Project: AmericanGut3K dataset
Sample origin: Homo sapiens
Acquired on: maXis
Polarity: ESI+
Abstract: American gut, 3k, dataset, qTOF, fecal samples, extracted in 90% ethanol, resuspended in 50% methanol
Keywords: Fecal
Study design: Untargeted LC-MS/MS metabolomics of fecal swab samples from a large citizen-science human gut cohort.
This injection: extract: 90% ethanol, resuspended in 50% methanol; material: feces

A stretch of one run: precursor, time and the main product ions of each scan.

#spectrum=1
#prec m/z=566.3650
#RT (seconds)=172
peak_mz	I(rel)
87.0430	2
89.0593	24
133.0855	27
177.1119	13
221.1380	5
265.1639	2
309.1898	2
547.3323	63
548.3354	16
549.3392	3
564.3587	100
566.3649	6

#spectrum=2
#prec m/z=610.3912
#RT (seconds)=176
peak_mz	I(rel)
87.0440	2
89.0593	20
133.0856	27
177.1124	9
221.1380	3
265.1642	2
591.3594	44
592.3613	12
593.3635	3
608.3853	100
610.3928	6

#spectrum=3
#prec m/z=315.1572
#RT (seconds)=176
peak_mz	I(rel)
80.0561	4
89.0575	6
133.0890	7
139.0533	3
166.0921	3
177.1130	3
189.0431	3
196.0862	3
205.0929	6
207.0536	11
218.1006	6
221.1409	5
233.0695	5
251.0824	4
271.1299	4
277.0961	6
293.1430	14
315.1571	100

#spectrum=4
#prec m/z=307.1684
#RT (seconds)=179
peak_mz	I(rel)
89.0572	19
123.0642	12
126.0902	17
136.0754	30
138.0903	28
140.1080	12
152.0677	26
164.0404	12
164.0710	100
166.0886	39
182.0810	37
190.1009	13
193.0851	11
217.0891	11
278.0561	12
289.1471	22
291.1694	50
305.1631	18

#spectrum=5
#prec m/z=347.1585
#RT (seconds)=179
peak_mz	I(rel)
89.0588	10
133.0829	7
181.0648	4
202.1362	4
204.0318	6
204.0630	11
243.1235	5
251.0717	4
271.1929	5
287.0785	5
293.1454	4
293.8686	4
316.2064	5
329.1751	4
342.1803	8
345.1468	4
345.1917	5
347.1602	100

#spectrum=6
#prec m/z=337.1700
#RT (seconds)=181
peak_mz	I(rel)
89.0586	21
133.0857	17
144.0768	7
145.0193	6
166.0866	14
177.1139	7
188.1011	6
207.0540	9
210.1163	6
221.1406	6
243.1588	6
251.0788	5
277.0945	6
315.1558	9
318.1998	8
321.1263	6
329.1868	12
337.1702	100

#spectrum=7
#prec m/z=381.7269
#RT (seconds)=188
peak_mz	I(rel)
89.0593	100
90.0620	8
102.0671	13
133.0851	100
134.0860	8
144.0776	26
166.0895	33
177.1129	30
188.1026	46
199.1249	10
210.1172	29
222.1431	8
232.1309	17
254.1405	15
265.1642	8
362.2233	18
362.7196	15
373.2208	30

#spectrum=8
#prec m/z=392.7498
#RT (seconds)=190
peak_mz	I(rel)
80.0551	9
89.0591	100
102.0678	8
124.0786	10
131.0703	3
133.0855	75
146.0947	8
155.1002	19
166.0844	6
177.0687	4
177.1124	34
188.1010	4
199.1254	9
221.1377	29
243.1525	8
265.1613	6
384.2363	9
391.2062	5

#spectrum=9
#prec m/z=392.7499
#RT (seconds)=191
peak_mz	I(rel)
89.0590	100
102.0671	9
124.0815	6
131.0686	5
133.0857	65
134.0889	7
146.0920	4
155.1003	25
166.0905	5
177.1117	67
195.1251	6
199.1246	17
221.1378	27
243.1537	10
265.1648	8
384.2361	22
384.7348	6
391.1842	5

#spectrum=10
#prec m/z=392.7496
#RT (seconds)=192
peak_mz	I(rel)
80.0545	19
89.0594	91
103.0748	7
107.0681	12
111.0730	14
117.0873	7
124.0805	15
133.0858	100
146.0929	11
155.0992	20
177.1124	40
188.1063	12
199.1203	13
221.1373	27
230.0813	7
309.1881	8
384.2463	13
391.1874	12

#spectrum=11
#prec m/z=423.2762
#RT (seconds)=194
peak_mz	I(rel)
89.0591	100
133.0850	87
144.0786	19
155.0989	15
166.0890	15
177.1112	77
188.1028	19
199.1238	45
210.1171	15
221.1402	45
232.1248	11
243.1518	17
265.1600	17
406.2458	71
406.7574	17
414.7621	19
415.2647	19
417.2432	24

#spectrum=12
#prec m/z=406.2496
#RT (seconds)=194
peak_mz	I(rel)
80.0536	15
87.0408	11
89.0593	100
102.0681	17
124.0812	19
131.0711	5
133.0854	73
149.0182	5
155.0997	14
164.1021	7
177.1131	42
190.1159	5
193.0509	8
199.1237	9
221.1412	8
283.1804	6
362.2341	5
404.2080	5

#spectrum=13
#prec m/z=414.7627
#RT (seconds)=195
peak_mz	I(rel)
87.0425	11
89.0604	100
111.0716	8
124.0820	11
131.0725	7
133.0841	81
155.0991	21
177.1115	49
188.1064	11
199.1249	33
221.1409	39
232.1271	8
243.1520	17
265.1638	19
327.1957	8
387.0795	7
406.2492	10
406.7450	11

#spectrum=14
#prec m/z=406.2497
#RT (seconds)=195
peak_mz	I(rel)
80.0557	11
89.0593	86
100.0769	8
102.0659	23
124.0801	27
131.0674	8
133.0851	94
146.0921	20
155.0987	44
177.1130	100
205.0394	9
221.1412	23
239.1527	12
322.1677	8
329.2069	12
344.1708	10
404.1628	8
404.2448	11

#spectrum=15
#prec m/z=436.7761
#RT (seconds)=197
peak_mz	I(rel)
89.0597	75
102.0680	14
124.0824	15
133.0852	100
142.0928	6
155.1008	12
166.0918	5
177.1124	65
178.1148	5
199.1268	17
221.1399	37
243.1490	11
265.1639	8
406.2534	5
428.2609	9
435.1867	5
435.2244	5
436.7748	6

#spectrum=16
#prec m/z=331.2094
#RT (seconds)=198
peak_mz	I(rel)
93.0712	3
169.0645	3
172.0971	3
212.1019	3
214.1240	4
215.1377	2
217.9833	3
221.0786	3
246.0612	3
257.0958	3
270.1067	4
295.1018	3
313.0989	3
314.0788	3
315.1948	3
329.1479	10
329.1839	4
331.2095	100

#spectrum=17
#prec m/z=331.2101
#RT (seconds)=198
peak_mz	I(rel)
122.0606	2
133.0269	2
155.0929	3
171.0307	3
181.0765	2
189.0412	3
206.1172	3
223.1135	2
225.0636	2
249.1466	2
255.1127	3
257.0115	2
262.0113	3
271.1863	3
277.0637	3
329.1455	7
329.1935	13
331.2083	100

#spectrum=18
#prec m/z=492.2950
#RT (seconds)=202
peak_mz	I(rel)
89.0583	100
133.0851	91
144.0763	26
166.0894	13
177.1126	49
188.1034	40
193.0532	12
199.1276	12
221.1404	37
232.1293	18
243.1449	11
298.1678	15
439.2416	12
472.7878	22
480.8058	26
481.3020	22
483.2773	40
483.7827	26

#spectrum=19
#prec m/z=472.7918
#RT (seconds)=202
peak_mz	I(rel)
80.0532	11
89.0586	100
102.0687	9
131.0690	9
133.0854	74
144.0778	6
155.0985	19
177.1124	61
190.1190	5
199.1267	13
221.1378	26
243.1512	14
301.1487	5
405.0918	6
447.0949	6
456.1588	6
456.1898	6
459.2946	6

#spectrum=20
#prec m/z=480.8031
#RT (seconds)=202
peak_mz	I(rel)
89.0590	100
102.0682	8
124.0817	10
133.0855	81
144.0772	8
155.0989	15
177.1116	63
188.0988	8
199.1270	34
210.1174	16
221.1387	40
243.1507	22
265.1624	11
287.1841	7
335.1619	7
472.2879	13
479.2500	17
480.7961	9

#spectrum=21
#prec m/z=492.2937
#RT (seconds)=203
peak_mz	I(rel)
89.0590	100
133.0852	86
144.0772	18
149.0224	17
166.0876	16
177.1123	61
188.1039	19
193.0490	63
199.1273	24
210.1170	32
221.1393	40
237.0737	20
265.1655	22
472.2928	42
472.7883	16
480.8050	35
483.2813	30
483.7888	22

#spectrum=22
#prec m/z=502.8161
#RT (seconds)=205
peak_mz	I(rel)
87.0424	16
89.0590	100
102.0678	9
117.0888	11
133.0858	78
155.1018	10
166.0866	16
177.1124	67
188.1036	10
199.1246	24
221.1396	45
243.1527	10
252.1669	10
265.1646	12
494.3061	15
494.8136	17
501.2558	15
502.8166	9

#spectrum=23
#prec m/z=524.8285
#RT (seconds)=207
peak_mz	I(rel)
89.0587	100
102.0697	12
133.0858	76
134.0861	9
146.0937	10
155.1055	12
166.0887	10
177.1130	33
188.1031	15
221.1381	35
243.1549	16
265.1647	8
321.1730	18
377.1390	9
516.3130	13
516.8174	10
523.2691	13
524.8281	12

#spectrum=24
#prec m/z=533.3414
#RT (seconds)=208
peak_mz	I(rel)
89.0584	81
133.0855	100
144.0781	12
164.1048	13
166.0890	17
177.1083	24
188.1035	19
193.0480	47
221.1398	42
232.1269	13
237.0762	25
296.1942	11
516.3110	19
516.8284	15
524.8309	42
527.3126	37
530.2620	12
533.3376	15

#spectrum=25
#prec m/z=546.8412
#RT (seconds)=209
peak_mz	I(rel)
89.0596	85
124.0806	25
133.0851	100
144.0767	13
155.0970	11
166.0905	9
177.1141	36
188.0977	10
199.1280	37
221.1368	46
243.1516	22
254.1423	14
265.1615	15
295.6924	9
298.1653	12
538.3220	27
545.2850	16
546.8370	27

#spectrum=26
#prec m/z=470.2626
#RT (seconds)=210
peak_mz	I(rel)
134.0974	7
151.0824	8
156.0815	9
166.0897	11
198.1120	9
271.1494	6
285.1597	7
313.1435	7
315.1448	5
328.1736	9
344.1687	7
345.1796	74
346.1849	29
347.1835	12
435.8663	5
468.2461	10
468.3127	11
470.2645	100

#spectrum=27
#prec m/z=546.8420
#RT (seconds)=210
peak_mz	I(rel)
87.0460	15
89.0581	100
113.0561	20
121.0637	11
133.0853	82
175.0938	22
177.1119	78
191.0922	15
221.1415	13
221.1547	13
228.1186	12
243.1475	23
333.1542	13
339.7252	12
441.2624	12
513.2637	14
527.8235	12
545.2851	12

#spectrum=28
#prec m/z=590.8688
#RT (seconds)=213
peak_mz	I(rel)
89.0590	100
107.0726	14
109.1050	12
133.0854	83
144.0772	15
177.1111	57
199.1276	21
210.1130	13
221.1368	41
243.1546	31
265.1575	10
274.1901	10
276.1602	12
317.6998	11
441.2636	11
589.2352	10
589.3089	17
590.8752	26

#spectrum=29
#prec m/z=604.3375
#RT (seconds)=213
peak_mz	I(rel)
89.0598	66
131.0719	9
133.0858	57
144.0784	22
166.0907	14
210.1134	12
221.1370	10
237.0735	10
254.1434	18
287.1465	8
509.2900	9
571.3045	9
593.3416	58
593.8448	43
601.3149	18
601.8629	53
602.3626	65
604.3388	100

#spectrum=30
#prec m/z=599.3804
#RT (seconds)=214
peak_mz	I(rel)
89.0588	88
102.0676	43
124.0779	18
133.0840	100
177.1103	36
210.1231	15
221.1333	19
265.1632	22
276.1555	20
316.6624	17
568.8384	15
582.3561	18
590.8715	52
591.3743	68
591.8663	27
593.3450	52
593.8470	42
599.3833	58

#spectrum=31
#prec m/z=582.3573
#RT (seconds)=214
peak_mz	I(rel)
80.0535	14
87.0446	25
89.0583	100
133.0872	65
164.1019	12
177.1128	57
193.0588	13
194.0550	14
221.1386	15
228.1265	14
243.1536	16
287.1861	13
394.1299	13
397.2479	20
438.2395	14
563.2747	18
579.3593	13
580.3606	26

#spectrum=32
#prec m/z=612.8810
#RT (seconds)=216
peak_mz	I(rel)
87.0433	27
89.0583	61
133.0856	100
147.0395	15
177.1099	33
178.1176	20
219.1187	13
221.1381	21
232.1274	14
243.1532	17
259.0994	15
265.1644	26
344.1829	14
468.2446	31
593.3422	23
594.3294	14
611.3361	30
612.8760	29

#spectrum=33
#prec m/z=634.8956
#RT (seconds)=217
peak_mz	I(rel)
84.0822	13
89.0588	69
124.0815	24
133.0858	100
177.1177	24
188.1007	15
221.1373	15
232.1308	11
243.1526	15
254.1434	18
265.1659	21
309.1862	18
320.1024	18
607.2943	12
626.8921	12
631.3610	15
633.3368	30
634.8972	30

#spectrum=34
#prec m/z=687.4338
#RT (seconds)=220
peak_mz	I(rel)
89.0581	84
124.0828	26
133.0852	82
177.1143	31
188.1069	17
221.1362	35
271.1331	15
360.3441	17
361.7497	17
370.7477	15
469.2450	17
479.9100	16
678.9173	68
679.4202	30
679.9365	17
684.3547	20
685.3134	24
687.4356	100

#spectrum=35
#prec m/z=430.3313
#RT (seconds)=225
peak_mz	I(rel)
86.9461	4
102.0513	4
119.9007	6
120.0632	5
123.1038	5
125.0910	5
165.0936	4
205.1186	5
219.1339	4
235.1816	4
241.0963	5
264.0313	6
273.2230	7
359.1172	4
359.2369	4
393.1799	5
414.2267	6
430.3340	100

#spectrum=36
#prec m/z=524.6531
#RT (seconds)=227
peak_mz	I(rel)
89.0584	100
91.0730	18
124.0824	20
133.0862	74
144.0764	19
155.1003	17
177.1117	77
188.1131	15
190.1192	19
199.1183	24
221.1368	44
265.0493	18
293.1800	16
309.1790	17
330.1991	15
435.2190	14
512.3356	14
521.2820	22

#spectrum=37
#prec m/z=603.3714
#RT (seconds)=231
peak_mz	I(rel)
133.0867	17
188.1130	11
197.1140	12
215.1279	100
216.1029	14
216.1330	10
259.1516	10
301.1491	13
303.1759	11
317.1497	14
369.0678	14
399.1879	10
491.2639	11
556.7871	14
567.3391	26
568.3442	13
585.3393	24
586.2361	12

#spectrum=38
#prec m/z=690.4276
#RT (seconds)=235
peak_mz	I(rel)
83.0529	21
125.0944	20
133.0852	33
169.0983	18
203.1039	17
215.1299	57
221.1392	18
259.1580	23
303.1817	20
404.1950	14
435.2119	15
545.2249	14
591.5730	19
655.4097	23
656.3889	15
657.2906	15
674.4120	16
690.4334	100

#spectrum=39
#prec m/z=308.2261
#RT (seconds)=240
peak_mz	I(rel)
123.0126	14
141.0730	5
148.0715	5
163.0628	6
165.1320	6
168.0675	12
181.1022	6
187.1127	5
235.1389	6
246.0729	6
264.0836	8
266.0678	6
272.1799	14
289.1331	7
303.1306	5
303.2080	10
306.2394	5
308.2250	100

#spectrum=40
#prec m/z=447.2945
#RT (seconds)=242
peak_mz	I(rel)
145.1013	2
161.1312	3
173.1449	3
193.0530	3
210.7753	3
216.1041	2
237.0803	3
273.1147	3
301.1361	2
387.0859	2
427.2389	3
427.2793	2
428.3155	25
428.4461	2
429.3155	9
430.3314	3
438.6768	2
447.2911	100

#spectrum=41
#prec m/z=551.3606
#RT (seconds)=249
peak_mz	I(rel)
81.0702	7
140.0643	9
197.1075	7
215.1242	7
225.1434	16
227.1571	11
239.1583	6
241.1714	12
286.1600	6
295.2255	8
299.1756	88
300.1832	100
301.1928	33
424.2604	15
425.2705	18
426.2806	21
549.3435	93
551.3576	42

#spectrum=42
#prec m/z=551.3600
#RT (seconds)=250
peak_mz	I(rel)
87.0439	7
126.0892	7
226.1427	6
241.1717	12
299.1771	55
300.1831	83
301.1919	26
302.1892	11
410.2367	8
424.2546	10
425.2721	14
426.2821	15
427.2816	10
519.3770	6
548.3484	9
549.2766	7
549.3439	100
551.3650	29

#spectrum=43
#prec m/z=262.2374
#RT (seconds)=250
peak_mz	I(rel)
83.0815	7
118.0877	4
122.0798	3
137.0924	4
153.0273	4
163.0003	5
214.2181	39
215.2195	4
217.0272	5
218.2160	6
222.9329	4
231.0301	4
234.2006	6
239.0406	5
239.7496	3
244.2349	4
245.1545	3
262.2396	100

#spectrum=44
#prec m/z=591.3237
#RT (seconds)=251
peak_mz	I(rel)
129.0668	14
287.1802	12
299.1393	71
300.1497	13
305.8613	15
329.1449	13
332.1746	16
333.2119	13
374.1916	12
392.2019	34
406.1855	12
422.2333	15
465.2339	27
466.2317	99
467.2396	30
588.2900	15
589.3027	46
591.3188	100

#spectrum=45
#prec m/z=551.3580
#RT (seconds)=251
peak_mz	I(rel)
83.0858	6
102.0680	6
120.0785	6
131.0841	6
225.1388	10
227.1523	7
299.1749	45
300.1843	100
301.1885	25
424.2622	14
425.2625	10
426.2793	17
427.2731	7
548.2183	6
548.3318	6
549.2819	6
549.3441	75
551.3572	31

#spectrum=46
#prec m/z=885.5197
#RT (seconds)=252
peak_mz	I(rel)
203.0967	9
293.1493	9
343.1687	12
376.2427	11
396.2573	11
419.0688	10
510.2588	12
633.3255	13
634.3280	12
635.3425	32
715.4195	12
759.4443	12
760.4305	35
761.4255	14
852.9988	12
881.4779	10
883.5059	32
885.5213	100

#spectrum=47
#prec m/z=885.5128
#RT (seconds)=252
peak_mz	I(rel)
324.0105	9
423.1802	9
442.2886	10
466.2412	11
508.2479	15
517.3084	9
547.2455	9
635.3404	28
636.3463	18
737.4146	9
744.6577	10
759.4140	12
760.4242	24
822.7918	10
843.2493	9
883.5002	50
883.5535	11
885.5122	100

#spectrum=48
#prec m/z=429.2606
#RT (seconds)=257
peak_mz	I(rel)
121.1024	6
152.0726	5
159.0807	6
168.0367	6
185.1131	5
187.1431	5
204.1450	6
255.1509	6
293.1888	5
295.1799	5
319.1161	5
330.1501	7
391.2537	6
411.2892	7
412.3244	9
427.1966	9
427.2677	58
429.2657	100

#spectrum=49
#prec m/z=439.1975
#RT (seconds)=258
peak_mz	I(rel)
102.0662	9
125.0757	9
168.1074	9
195.1230	11
264.2099	10
267.0655	9
274.1611	10
319.0820	8
319.2146	9
322.1744	8
334.1366	8
379.1777	16
387.2188	9
387.2571	10
428.7660	10
437.1999	24
437.2494	21
439.1965	100

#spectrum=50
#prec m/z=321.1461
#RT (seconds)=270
peak_mz	I(rel)
115.0760	6
131.0837	11
161.0097	9
243.1484	7
247.1423	9
249.0585	11
255.0573	6
257.1184	8
273.8994	7
274.1883	9
285.1339	9
285.1666	7
286.9846	10
287.1694	6
303.1914	6
308.6664	8
319.0636	6
321.1458	100

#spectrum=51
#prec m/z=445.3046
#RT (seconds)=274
peak_mz	I(rel)
84.0844	5
111.0703	4
133.1055	5
153.1021	5
158.1066	4
159.1148	5
199.1224	4
214.1518	4
237.0906	4
237.1470	4
327.7518	4
355.2279	4
407.2755	9
408.2225	5
415.1215	4
429.2929	7
443.2665	16
445.3025	100

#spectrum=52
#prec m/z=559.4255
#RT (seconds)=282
peak_mz	I(rel)
117.0900	62
144.1082	8
175.1338	31
176.1292	12
191.0912	10
233.1755	25
291.2133	23
323.2237	10
416.0279	9
505.3222	11
539.3357	10
540.2432	8
541.3276	14
541.3983	50
542.3951	22
543.3329	8
557.2886	100
559.4230	46

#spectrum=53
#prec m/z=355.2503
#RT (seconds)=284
peak_mz	I(rel)
105.0690	6
124.1196	7
136.9314	8
137.0958	6
153.0668	6
157.1014	7
170.0977	6
199.0854	7
276.1588	6
301.2141	11
311.2362	6
326.2291	10
334.1386	6
338.2090	8
339.2402	6
340.7171	6
353.1717	9
355.2457	100

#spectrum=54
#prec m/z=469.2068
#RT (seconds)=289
peak_mz	I(rel)
119.0899	17
121.0695	12
147.1205	12
159.1194	25
227.1555	14
232.0918	12
255.1585	12
286.1939	12
313.2796	13
409.1775	24
411.2222	12
417.2978	14
435.2400	16
439.7211	18
451.3181	13
467.2288	23
467.3213	23
469.2081	100

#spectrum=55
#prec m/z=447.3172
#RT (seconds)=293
peak_mz	I(rel)
97.0615	8
99.0818	9
119.0872	8
133.0674	7
133.0976	7
147.1161	12
189.0536	7
195.1212	7
195.1480	6
209.1264	7
257.0652	7
302.2225	7
353.1712	6
386.9976	6
393.2744	7
411.2890	14
429.2988	28
447.3201	100

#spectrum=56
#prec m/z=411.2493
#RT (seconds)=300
peak_mz	I(rel)
112.8744	9
131.0863	7
149.0278	7
155.0012	7
161.0972	7
189.1229	9
226.2538	8
243.1582	11
269.1892	9
286.9398	8
355.2189	8
376.1815	8
376.2538	8
377.2531	7
409.1702	7
409.2520	11
409.3280	7
411.2476	100

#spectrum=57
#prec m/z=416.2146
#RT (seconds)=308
peak_mz	I(rel)
119.0849	100
120.0873	12
129.0604	3
135.0795	14
221.1519	2
416.2130	3

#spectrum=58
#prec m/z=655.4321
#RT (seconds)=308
peak_mz	I(rel)
98.9828	12
145.0993	10
147.1146	11
211.1465	8
215.1298	7
307.2446	9
325.2532	56
326.2565	14
327.2575	10
335.2465	13
353.2498	20
371.2578	100
372.2650	25
389.2679	66
390.2657	7
436.2303	9
653.2739	12
655.4258	20

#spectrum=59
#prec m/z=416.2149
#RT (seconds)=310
peak_mz	I(rel)
119.0849	100
120.0893	9
133.0638	3
135.0817	12
281.1367	3

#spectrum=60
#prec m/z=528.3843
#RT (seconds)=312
peak_mz	I(rel)
119.0848	11
139.0745	12
142.0258	100
144.0936	10
155.0882	11
182.9908	10
187.1520	17
193.0161	12
253.1508	9
296.8909	10
333.2640	9
394.2943	11
426.2892	14
438.2376	10
525.2905	10
525.4304	10
526.3148	15
526.3714	20

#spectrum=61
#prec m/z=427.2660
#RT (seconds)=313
peak_mz	I(rel)
81.0673	7
131.1181	8
137.1358	6
155.0109	14
205.1640	5
216.0561	7
254.2464	5
255.2443	7
277.0026	6
285.2415	100
286.2473	41
366.2057	5
377.2719	5
408.2499	21
409.2495	6
409.3500	5
425.2569	5
427.2628	11

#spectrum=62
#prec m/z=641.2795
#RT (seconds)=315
peak_mz	I(rel)
117.0717	21
133.0983	17
135.0815	14
155.0105	13
158.1040	14
199.1453	19
259.1698	20
301.2103	18
313.2749	42
320.1944	16
341.1790	13
521.2299	25
522.2379	18
581.2690	40
583.2706	15
639.2993	35
639.4158	19
641.2722	100

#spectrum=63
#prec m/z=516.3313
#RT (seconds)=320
peak_mz	I(rel)
89.0483	12
159.0785	14
175.1151	10
216.1806	11
239.1729	14
405.1621	14
407.1701	16
421.2606	10
428.1802	15
452.3278	22
463.3571	11
470.3250	100
471.3340	44
498.3160	17
499.3262	16
501.3057	11
514.3690	12
516.3269	80

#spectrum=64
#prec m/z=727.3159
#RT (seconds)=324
peak_mz	I(rel)
169.1046	10
225.1624	24
285.1827	10
323.8396	9
413.2612	43
538.3100	8
546.2838	9
605.2927	14
665.3235	20
667.2842	16
668.2990	10
669.7856	13
703.2828	21
723.3134	11
724.3303	9
725.3404	30
725.4308	9
727.3201	100

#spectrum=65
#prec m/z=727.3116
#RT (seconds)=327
peak_mz	I(rel)
128.0581	9
183.1145	15
225.1618	11
235.1460	13
346.2070	10
367.1878	9
368.1883	12
459.2618	10
557.3627	11
607.2854	26
643.5253	10
665.3277	16
666.3281	21
667.2950	15
668.2988	10
670.3189	11
725.3349	74
727.3209	100

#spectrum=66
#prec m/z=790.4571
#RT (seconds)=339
peak_mz	I(rel)
163.0884	6
174.0781	7
177.1192	9
193.0497	8
228.2079	7
233.0970	7
245.1289	7
251.1791	9
269.1942	7
361.2014	8
369.2487	6
382.1957	7
419.1753	15
627.3557	7
689.5195	9
693.4812	100
694.4697	27
695.4792	18

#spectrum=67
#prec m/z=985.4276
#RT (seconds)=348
peak_mz	I(rel)
131.0863	11
155.0885	11
219.1203	11
303.2148	9
313.2776	9
423.2513	10
441.2508	9
454.2934	15
469.2620	12
483.2688	14
506.2484	8
840.0774	8
865.3889	10
925.4215	17
981.4623	11
982.4924	12
983.4373	18
985.4289	100

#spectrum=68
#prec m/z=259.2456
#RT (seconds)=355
peak_mz	I(rel)
86.0553	2
121.0999	3
136.9312	4
140.1469	2
175.0620	12
190.9585	3
212.2345	11
228.2063	4
230.2469	100
231.2513	13
240.2306	35
241.2353	7
259.2478	31

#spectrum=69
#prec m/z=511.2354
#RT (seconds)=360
peak_mz	I(rel)
85.0264	5
87.0444	7
89.0584	7
99.0836	6
131.0905	7
142.0210	10
175.1454	6
184.0729	6
211.2023	8
298.1683	5
328.1990	7
392.1980	5
393.2197	5
437.1986	6
452.2206	17
454.8167	6
509.3485	6
511.2334	100

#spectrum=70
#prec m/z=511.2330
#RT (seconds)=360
peak_mz	I(rel)
85.1002	3
124.0842	3
137.0939	5
184.0727	6
213.1166	3
264.2274	3
278.0172	4
341.3014	6
357.2932	4
378.1883	9
379.1901	9
381.1841	3
393.2118	6
407.2307	4
451.2083	3
452.2236	9
453.2186	5
511.2357	100

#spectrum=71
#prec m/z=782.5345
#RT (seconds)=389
peak_mz	I(rel)
89.0582	2
90.0637	2
133.0832	2
778.5839	11
779.4306	2
779.5798	5
780.3934	1
780.5438	3
781.0296	2
782.5318	100

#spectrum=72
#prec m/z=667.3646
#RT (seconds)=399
peak_mz	I(rel)
89.0598	7
121.0667	4
133.0883	5
135.1157	5
173.1334	4
325.2728	7
367.2680	4
427.2795	4
485.3165	4
487.3057	10
547.3318	8
605.3798	7
607.3494	15
608.3810	5
664.3873	9
664.4816	7
665.3884	34
667.3673	100

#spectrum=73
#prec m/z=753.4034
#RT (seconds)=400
peak_mz	I(rel)
133.0832	11
247.1996	9
313.2460	8
313.2725	10
325.2769	10
453.2954	10
513.3217	17
573.3347	15
630.3583	8
633.3679	27
691.4016	22
692.4002	10
693.3838	47
694.3776	18
750.4139	16
751.4201	58
751.5167	64
753.4057	100

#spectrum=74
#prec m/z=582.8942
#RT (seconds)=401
peak_mz	I(rel)
89.0603	16
133.0841	23
232.1287	7
325.2755	9
402.2679	8
461.2898	22
462.2898	11
521.3082	44
522.3097	10
523.3181	7
571.9064	17
572.4139	8
572.9035	9
574.3848	20
574.8939	9
580.4261	12
581.3289	100
582.8954	34
